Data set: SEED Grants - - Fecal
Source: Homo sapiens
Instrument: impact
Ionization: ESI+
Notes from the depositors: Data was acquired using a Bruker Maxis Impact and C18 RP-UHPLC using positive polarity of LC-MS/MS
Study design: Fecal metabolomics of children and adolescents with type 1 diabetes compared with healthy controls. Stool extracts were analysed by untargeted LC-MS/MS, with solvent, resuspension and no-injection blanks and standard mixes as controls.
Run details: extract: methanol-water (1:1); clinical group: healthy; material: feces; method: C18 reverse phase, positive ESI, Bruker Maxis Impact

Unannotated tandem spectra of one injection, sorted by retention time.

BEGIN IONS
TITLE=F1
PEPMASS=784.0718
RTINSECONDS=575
99.083 229
117.094 432
157.106 485
157.125 300
175.136 678
186.128 378
215.147 238
226.953 303
233.179 375
244.170 272
313.204 232
331.213 405
387.242 179
389.254 733
447.299 999
448.301 206
505.341 795
506.352 293
561.365 211
563.385 856
621.427 585
622.425 296
679.470 707
680.472 188
725.510 586
725.843 932
726.177 725
726.507 356
737.507 467
738.516 187
780.469 175
END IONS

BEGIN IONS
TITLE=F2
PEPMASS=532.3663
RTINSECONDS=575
90.979 232
129.990 49
158.967 254
184.892 88
226.957 230
389.249 53
529.371 72
532.368 999
END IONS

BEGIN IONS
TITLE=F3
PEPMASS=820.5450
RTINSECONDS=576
158.965 26
216.925 21
226.954 62
785.546 66
786.042 40
786.551 999
787.053 865
787.557 516
788.056 191
788.562 44
802.904 87
803.229 77
803.566 42
816.562 22
817.064 38
817.574 29
END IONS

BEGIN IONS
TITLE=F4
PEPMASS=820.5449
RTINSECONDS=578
226.953 82
265.963 20
352.810 22
785.545 106
786.041 99
786.549 999
786.934 25
787.053 792
787.553 469
788.057 175
788.544 45
801.796 31
802.895 130
803.229 106
803.570 51
803.925 31
817.076 56
817.570 35
818.611 22
END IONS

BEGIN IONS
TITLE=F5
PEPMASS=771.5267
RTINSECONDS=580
117.093 34
157.124 43
158.966 104
226.920 23
226.956 342
227.959 26
294.942 30
320.871 25
362.932 105
389.255 36
430.918 59
447.297 33
505.340 55
621.418 37
679.470 34
725.503 154
725.839 208
726.180 132
726.512 53
726.849 44
737.505 25
745.197 108
745.524 50
745.859 40
757.324 23
768.524 53
768.781 60
768.867 38
769.036 54
769.198 66
769.278 38
769.455 43
769.536 96
769.955 30
770.024 26
771.527 999
END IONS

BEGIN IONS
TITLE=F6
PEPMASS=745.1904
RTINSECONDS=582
133.090 25
158.966 64
200.957 56
216.927 24
226.956 133
265.968 83
270.985 32
320.870 27
336.928 24
380.755 22
409.269 33
438.294 27
447.296 39
467.324 31
496.828 23
563.391 23
679.474 27
725.171 25
725.510 750
725.633 21
725.844 776
726.100 25
726.177 571
726.511 207
726.841 70
727.177 23
731.115 26
737.515 26
741.592 99
742.507 53
742.596 80
742.685 21
743.451 22
743.503 47
743.575 25
745.193 999
END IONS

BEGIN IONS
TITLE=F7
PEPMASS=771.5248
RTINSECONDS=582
90.977 22
129.991 26
158.967 58
226.955 403
294.945 32
362.931 74
430.922 28
447.301 16
475.295 17
621.432 16
707.498 18
725.508 124
725.846 152
726.175 55
726.502 18
744.843 23
745.190 103
745.527 57
745.858 39
748.530 26
768.316 17
768.537 37
768.772 45
768.859 57
769.035 49
769.196 43
769.288 30
769.461 28
769.524 69
769.784 18
769.863 22
771.528 999
END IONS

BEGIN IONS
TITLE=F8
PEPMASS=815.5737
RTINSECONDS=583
117.093 12
158.968 8
175.138 8
184.077 8
186.126 9
208.003 6
216.925 9
226.956 19
233.181 7
265.964 9
389.255 12
447.297 19
487.337 5
505.344 16
563.386 14
621.432 13
622.425 7
679.472 6
680.457 6
726.178 6
737.510 9
738.525 6
786.553 10
787.049 7
787.554 7
795.549 8
801.803 8
812.557 10
812.722 7
812.885 7
813.054 12
813.152 6
813.248 9
813.319 11
813.583 5
815.572 999
END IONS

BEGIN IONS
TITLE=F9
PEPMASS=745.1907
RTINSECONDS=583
158.966 21
200.950 28
216.927 27
226.956 77
265.963 54
313.207 18
320.871 21
371.246 21
409.272 36
447.300 27
467.317 28
467.816 20
496.335 25
505.341 17
525.357 24
563.382 18
621.418 18
725.385 22
725.508 557
725.741 27
725.843 601
726.178 321
726.513 165
726.848 40
727.198 24
741.595 54
741.995 17
742.162 20
742.514 18
742.593 51
743.001 27
743.262 20
743.504 64
743.555 37
743.603 39
745.189 999
END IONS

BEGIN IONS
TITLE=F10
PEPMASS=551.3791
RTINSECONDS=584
90.978 49
129.991 45
226.954 42
549.384 53
551.377 999
END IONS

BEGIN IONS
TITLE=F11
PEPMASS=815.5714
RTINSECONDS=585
115.077 7
117.093 10
157.105 5
157.125 7
175.135 11
186.126 8
226.954 10
389.257 8
447.302 13
505.342 9
563.381 14
621.424 10
679.469 10
737.511 11
813.063 6
815.572 999
END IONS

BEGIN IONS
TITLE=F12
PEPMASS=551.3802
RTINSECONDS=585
129.992 21
226.953 21
242.857 23
389.259 20
447.304 22
551.379 999
END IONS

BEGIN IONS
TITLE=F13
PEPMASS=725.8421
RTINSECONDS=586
117.092 9
157.125 8
175.133 7
186.126 8
216.927 7
226.957 12
320.866 12
351.228 11
371.241 9
380.255 11
388.855 9
389.255 20
409.274 25
409.784 8
438.293 22
438.796 16
447.299 14
467.319 21
467.820 16
496.337 22
496.838 8
505.345 13
525.359 18
554.378 9
563.378 14
583.408 9
583.902 7
612.923 7
621.431 14
679.471 16
722.513 7
725.842 999
END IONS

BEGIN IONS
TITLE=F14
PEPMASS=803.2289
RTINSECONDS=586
115.077 27
117.095 56
157.107 23
157.124 25
158.968 22
175.135 45
186.129 31
226.955 101
233.175 20
313.202 23
331.214 19
362.932 19
389.256 63
409.279 20
438.292 26
447.299 68
467.316 25
496.337 27
496.833 24
505.335 46
525.356 25
554.381 32
563.387 59
583.399 22
612.423 18
621.428 50
679.471 45
680.474 18
737.512 44
744.856 22
745.190 17
745.519 20
795.551 32
800.565 17
801.545 37
803.232 999
END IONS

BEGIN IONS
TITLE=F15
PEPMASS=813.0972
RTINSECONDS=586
99.081 314
117.093 945
157.107 227
157.125 279
175.137 662
186.128 485
215.149 309
226.955 646
265.965 224
273.188 177
313.202 179
331.215 233
371.248 180
389.258 649
447.297 972
448.301 212
503.326 208
505.342 999
506.349 361
563.381 831
621.427 839
622.430 252
679.474 754
680.472 300
737.505 532
795.552 515
796.556 318
810.040 195
811.545 178
END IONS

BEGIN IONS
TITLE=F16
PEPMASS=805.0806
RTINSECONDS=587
117.092 41
158.967 20
175.136 23
186.126 28
226.955 68
389.257 58
409.272 23
438.294 21
447.298 60
505.342 51
563.386 54
621.423 39
679.472 33
737.509 39
795.552 37
801.548 23
802.900 678
803.112 30
803.233 999
803.567 778
END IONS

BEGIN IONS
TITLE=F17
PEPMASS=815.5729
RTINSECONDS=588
117.092 9
157.106 5
175.136 7
186.128 8
233.178 5
389.256 10
447.300 12
505.341 14
563.384 12
621.427 10
679.467 9
737.515 7
815.573 999
END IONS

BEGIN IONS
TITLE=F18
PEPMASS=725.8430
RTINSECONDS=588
117.094 7
175.137 7
186.124 8
216.924 9
226.954 15
252.881 10
320.868 12
351.230 11
371.245 9
380.256 20
380.754 9
389.252 10
409.274 22
438.294 22
438.792 14
447.299 18
467.314 31
467.814 14
496.337 13
496.837 13
505.346 13
525.357 14
525.860 13
554.380 10
563.385 12
583.901 8
621.432 11
679.469 12
722.291 8
722.482 9
723.490 10
725.843 999
END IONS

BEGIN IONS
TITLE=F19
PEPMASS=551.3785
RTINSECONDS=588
90.973 8
184.893 11
216.925 11
226.951 9
331.219 9
389.255 9
447.294 10
505.346 13
548.470 9
549.369 8
549.484 9
551.378 999
END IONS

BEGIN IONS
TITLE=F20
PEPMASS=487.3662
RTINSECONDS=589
90.978 87
129.991 34
158.967 116
216.927 97
226.956 96
487.367 999
END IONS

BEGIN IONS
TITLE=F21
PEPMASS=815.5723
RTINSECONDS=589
117.092 8
175.136 7
186.126 6
389.257 9
447.299 12
505.340 12
563.384 11
621.425 9
679.468 10
737.511 7
795.547 5
815.572 999
END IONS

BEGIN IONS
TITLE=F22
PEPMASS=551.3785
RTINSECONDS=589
129.990 13
175.139 12
226.954 11
389.257 11
409.278 7
447.291 10
505.335 17
551.379 999
END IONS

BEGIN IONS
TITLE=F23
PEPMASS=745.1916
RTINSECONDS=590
129.989 10
226.954 26
265.966 23
380.251 22
389.253 17
409.276 30
409.777 10
438.298 13
447.302 28
467.313 27
496.340 27
496.842 15
505.341 24
525.352 18
554.380 21
679.476 25
725.506 125
725.842 176
726.176 130
726.509 45
726.841 14
737.513 14
741.591 45
742.515 18
742.596 21
742.989 13
743.268 12
743.511 21
745.190 999
END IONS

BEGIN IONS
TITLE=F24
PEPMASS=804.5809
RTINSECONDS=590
117.092 52
157.108 29
157.123 23
158.966 26
175.136 38
186.128 26
226.955 130
233.179 29
331.215 20
362.930 21
389.255 58
447.299 81
467.821 32
496.340 21
505.342 66
506.348 25
525.349 21
563.383 52
621.427 48
622.429 29
679.468 51
680.469 21
737.509 47
745.190 23
795.555 37
800.554 49
801.049 161
801.549 108
801.807 20
802.052 55
802.547 39
802.898 999
803.066 27
804.571 56
END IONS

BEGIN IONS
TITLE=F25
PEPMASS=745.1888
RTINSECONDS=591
117.094 19
129.989 11
157.127 11
158.967 20
186.127 16
200.956 17
226.953 35
265.966 22
380.253 13
389.254 13
409.773 13
438.292 25
447.301 20
467.317 32
467.820 13
496.338 27
496.838 14
505.339 19
525.355 12
554.384 17
554.887 16
612.422 11
621.434 13
679.467 16
725.507 119
725.840 156
726.176 85
726.508 52
730.904 14
737.514 18
741.595 29
742.596 26
743.512 11
745.190 999
END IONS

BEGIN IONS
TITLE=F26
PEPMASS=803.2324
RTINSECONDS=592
117.093 49
157.123 24
158.968 33
175.136 27
186.127 20
226.954 127
233.178 26
313.202 26
331.213 20
362.932 25
371.243 15
380.250 23
389.257 36
409.274 34
409.773 16
438.797 25
447.299 54
467.311 18
467.819 18
496.335 29
505.344 36
525.359 28
554.878 19
563.385 32
621.428 40
622.425 20
679.468 30
737.509 37
738.509 18
745.192 24
795.554 37
799.580 15
800.549 451
801.049 345
801.552 202
803.234 999
END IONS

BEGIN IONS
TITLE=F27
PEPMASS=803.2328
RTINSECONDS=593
117.093 36
158.966 19
175.136 26
186.127 34
226.954 98
233.179 23
362.931 34
371.245 17
380.256 24
389.247 22
409.271 21
409.773 17
438.800 27
447.299 38
467.316 19
496.336 21
496.836 23
505.338 28
506.352 19
525.355 26
525.864 19
554.384 26
563.382 30
583.398 21
621.426 22
679.470 49
737.523 25
744.859 36
745.193 82
745.524 31
795.551 31
800.041 24
800.548 526
801.050 472
801.552 239
803.232 999
END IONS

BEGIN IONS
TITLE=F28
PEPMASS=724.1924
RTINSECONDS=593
158.965 416
216.922 573
226.954 916
252.881 348
320.870 336
342.232 325
351.231 303
380.258 353
389.257 340
409.275 454
438.293 454
438.794 348
447.299 373
467.314 815
496.333 613
621.413 333
679.463 399
709.991 275
720.501 876
720.822 303
720.999 732
721.169 484
721.247 502
721.504 999
721.752 510
721.888 282
722.082 578
722.287 441
722.490 767
END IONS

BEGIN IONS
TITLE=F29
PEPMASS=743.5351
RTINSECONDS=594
158.968 231
226.954 610
233.180 190
265.966 381
313.204 192
351.233 156
380.253 225
389.259 241
401.942 169
409.272 327
438.296 278
438.793 141
447.302 322
467.313 362
467.819 192
496.342 220
496.837 221
505.339 212
525.357 255
525.865 146
554.329 152
554.383 287
583.410 141
621.421 262
641.440 143
679.460 161
725.507 999
725.847 682
726.180 392
726.510 182
730.898 148
737.508 372
741.517 145
741.592 502
END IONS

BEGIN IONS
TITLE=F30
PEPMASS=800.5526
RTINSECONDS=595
158.967 92
216.926 49
226.955 340
233.181 45
265.969 42
313.203 41
320.870 59
362.929 47
389.257 66
409.274 54
430.914 66
438.795 41
447.299 59
456.839 39
467.321 48
496.334 57
496.839 49
525.353 38
525.860 59
554.380 39
554.886 47
563.383 46
583.400 38
612.423 44
612.932 38
679.470 47
737.505 75
744.857 129
745.191 129
745.528 117
745.848 66
746.214 41
786.529 50
795.547 56
797.554 75
800.548 999
END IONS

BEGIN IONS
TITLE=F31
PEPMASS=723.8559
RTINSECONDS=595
158.967 283
216.926 280
226.954 835
243.947 271
252.881 153
265.967 177
320.872 326
342.227 196
388.857 157
389.258 244
447.300 196
467.316 206
468.324 180
554.886 172
583.400 162
583.902 194
679.489 165
680.485 196
709.742 165
713.263 178
720.003 413
720.160 172
720.503 999
721.008 728
721.250 393
721.512 755
721.754 432
721.876 254
722.014 267
722.093 308
722.293 437
END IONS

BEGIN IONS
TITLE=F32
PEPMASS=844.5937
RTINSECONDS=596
99.082 8
117.092 20
158.968 23
175.135 14
186.127 7
197.978 7
215.150 7
226.955 34
243.948 8
265.966 16
362.927 7
389.259 11
447.294 15
448.301 7
505.350 8
563.383 16
621.424 17
679.474 14
737.520 9
795.550 9
802.899 16
803.227 20
815.570 19
816.071 12
822.236 9
822.911 6
827.315 9
841.596 88
841.752 8
841.927 142
842.127 11
842.262 100
842.599 69
842.939 26
843.065 7
844.594 999
END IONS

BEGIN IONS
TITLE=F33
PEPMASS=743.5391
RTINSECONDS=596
117.092 265
158.967 254
175.135 271
197.978 216
200.954 450
226.955 999
265.968 600
331.221 228
351.223 254
380.250 290
389.260 284
409.272 659
438.293 754
467.315 836
467.823 341
496.336 655
505.342 557
525.363 430
554.373 363
563.383 239
621.427 320
679.469 442
725.506 974
725.842 976
726.180 568
726.500 264
730.894 271
737.510 335
738.515 245
740.021 358
740.311 225
740.526 273
741.591 687
END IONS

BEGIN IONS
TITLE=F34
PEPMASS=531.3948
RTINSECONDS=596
90.978 130
129.990 36
158.968 251
184.892 62
226.955 137
227.959 36
233.120 29
529.376 32
531.394 999
END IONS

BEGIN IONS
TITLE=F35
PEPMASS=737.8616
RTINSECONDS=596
117.092 147
158.967 220
175.137 220
186.124 87
226.955 999
233.179 110
313.203 128
322.214 87
342.223 99
351.229 136
362.925 123
371.246 153
380.250 178
389.256 197
409.275 311
409.774 162
438.295 237
438.798 108
447.297 191
467.318 327
467.823 129
468.316 106
496.335 252
496.834 109
505.340 137
525.355 181
525.859 225
554.379 184
554.882 136
583.409 142
583.899 103
621.421 91
734.838 313
735.172 482
735.510 366
735.845 112
END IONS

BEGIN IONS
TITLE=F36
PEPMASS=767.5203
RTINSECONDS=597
90.978 39
129.987 27
157.127 21
158.967 123
226.954 468
227.957 38
294.948 28
359.883 21
362.934 104
430.921 74
725.491 32
725.813 35
725.860 31
726.174 31
734.511 21
744.459 30
744.518 35
744.855 563
745.081 27
745.190 999
745.402 31
745.524 675
745.858 267
746.193 127
746.476 22
746.520 53
763.849 35
764.536 126
765.036 66
765.215 31
765.549 115
765.916 28
END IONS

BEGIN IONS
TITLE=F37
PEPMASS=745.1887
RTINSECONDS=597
157.107 9
175.135 9
200.957 8
226.954 26
265.967 11
371.250 8
380.251 15
389.258 15
409.275 20
409.771 8
438.292 16
438.798 8
447.298 16
467.317 21
467.815 12
496.336 21
496.837 9
505.345 12
525.361 12
525.859 9
554.387 9
554.881 10
563.388 9
583.398 9
621.429 8
679.470 12
680.465 7
725.511 37
725.842 28
726.177 14
726.511 12
737.510 12
743.510 7
745.190 999
END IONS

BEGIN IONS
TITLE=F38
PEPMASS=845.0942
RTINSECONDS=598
175.136 10
186.128 10
226.953 10
389.258 9
447.303 14
505.341 14
563.383 11
621.432 15
679.469 14
737.508 11
795.553 7
796.557 6
802.891 7
841.593 30
841.928 54
842.262 36
842.597 21
842.935 9
843.258 6
843.586 57
845.095 999
END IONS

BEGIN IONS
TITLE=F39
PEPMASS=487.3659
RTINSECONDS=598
80.951 35
90.979 89
158.966 116
216.926 32
226.955 72
284.821 45
487.367 999
END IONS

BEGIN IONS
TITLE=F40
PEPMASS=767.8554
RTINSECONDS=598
90.978 50
158.967 119
216.930 27
226.955 480
265.967 38
294.940 34
320.873 22
362.933 113
430.919 54
725.503 48
725.843 71
726.177 42
730.893 20
744.853 903
745.189 999
745.525 682
745.858 346
746.195 153
746.533 55
746.858 37
750.524 24
764.206 22
764.472 25
764.544 180
764.875 32
765.035 128
765.548 100
765.707 22
766.013 28
END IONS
